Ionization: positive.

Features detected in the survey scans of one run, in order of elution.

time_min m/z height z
1.53 263.957 4.7e1 -
1.53 229.156 4.1e1 -
1.54 201.956 4.2e1 -
1.56 346.126 1.5e1 -
1.56 291.962 2.6e1 -
1.56 241.883 1.1e1 -
1.58 287.987 1.6e1 -
1.58 166.078 1.5e1 -
1.59 130.968 4.2e1 -
1.59 117.939 1.4e1 -
1.60 186.959 2.0e1 -
1.60 156.972 9.9e0 -
1.61 170.086 1.6e1 -
1.62 256.127 1.2e1 -
1.63 193.928 1.1e1 -
1.64 130.050 2.2e1 -
1.64 263.958 1.0e1 -
1.66 228.971 4.6e1 -
1.66 241.885 1.5e1 -
1.67 170.082 2.2e1 -
1.69 147.052 1.4e1 -
1.73 114.972 1.5e1 -
1.73 127.038 1.1e1 -
1.73 143.960 2.5e1 -
1.73 182.081 1.8e1 -
1.73 112.960 9.6e0 -
1.75 121.066 1.7e1 -
1.77 117.936 2.2e1 -
1.79 145.930 1.9e1 -
1.80 118.943 1.0e1 -
1.83 514.133 4.1e1 -
1.84 514.124 4.7e1 -
1.84 130.050 3.5e1 -
1.84 538.132 1.8e1 -
1.84 313.572 1.7e1 -
1.84 112.964 1.5e1 -
1.84 391.010 1.0e1 -
1.84 128.953 4.3e1 -
1.86 245.077 9.3e0 -
1.87 229.154 3.6e1 1
1.88 205.033 2.1e1 -
1.88 114.958 1.1e1 -
1.89 241.155 2.2e1 -
1.89 199.946 1.7e1 -
1.89 205.121 1.2e1 -
1.90 308.085 5.1e1 -
1.90 217.951 3.8e1 -
1.90 230.985 1.3e1 -
1.90 535.182 1.0e1 -
1.91 219.132 2.5e1 -
1.92 201.997 1.0e1 -
1.93 113.965 4.4e1 -
1.94 170.046 2.4e1 -
1.94 142.053 1.4e1 -
2.00 114.976 1.3e1 -
2.00 247.134 2.0e1 -
2.00 121.066 1.8e1 -
2.04 116.072 1.7e1 -
2.06 153.065 1.8e1 -
2.07 186.075 1.2e1 -
2.07 288.198 1.1e1 -
2.11 229.156 1.9e1 -
2.11 143.118 1.3e1 -
2.11 117.935 1.2e1 -
2.11 115.965 1.7e1 -
2.11 159.967 1.0e1 -
2.13 156.970 1.0e1 -
2.14 184.065 2.1e1 -
2.15 152.054 1.4e1 -
2.16 112.956 1.6e1 -
2.16 117.941 1.0e1 -
2.17 203.137 1.7e1 -
2.22 186.957 3.4e1 -
2.22 111.026 1.7e1 -
2.23 114.973 1.6e1 -
2.23 159.963 1.1e1 -
2.24 150.060 1.6e1 -
2.24 117.935 1.2e1 -
2.28 114.970 1.8e1 -
2.32 111.023 1.8e1 -
2.33 347.199 1.2e1 -
2.37 283.132 2.7e1 -
2.38 215.137 1.2e1 -
2.40 186.958 3.3e1 -
2.40 217.154 2.8e1 -
2.41 158.002 1.3e1 -
2.41 120.083 1.0e1 -
2.43 100.508 1.1e1 -
2.44 179.047 1.7e1 -
2.44 112.016 1.3e1 -
2.44 111.986 1.6e1 -
2.44 143.072 1.0e1 -
2.45 114.973 1.5e1 -
2.46 115.965 1.5e1 -
2.47 169.050 3.4e1 -
2.47 120.077 1.1e1 -
2.48 275.888 1.0e1 -
2.48 171.991 1.0e1 -
2.50 117.937 1.4e1 -
2.50 443.158 9.8e0 -
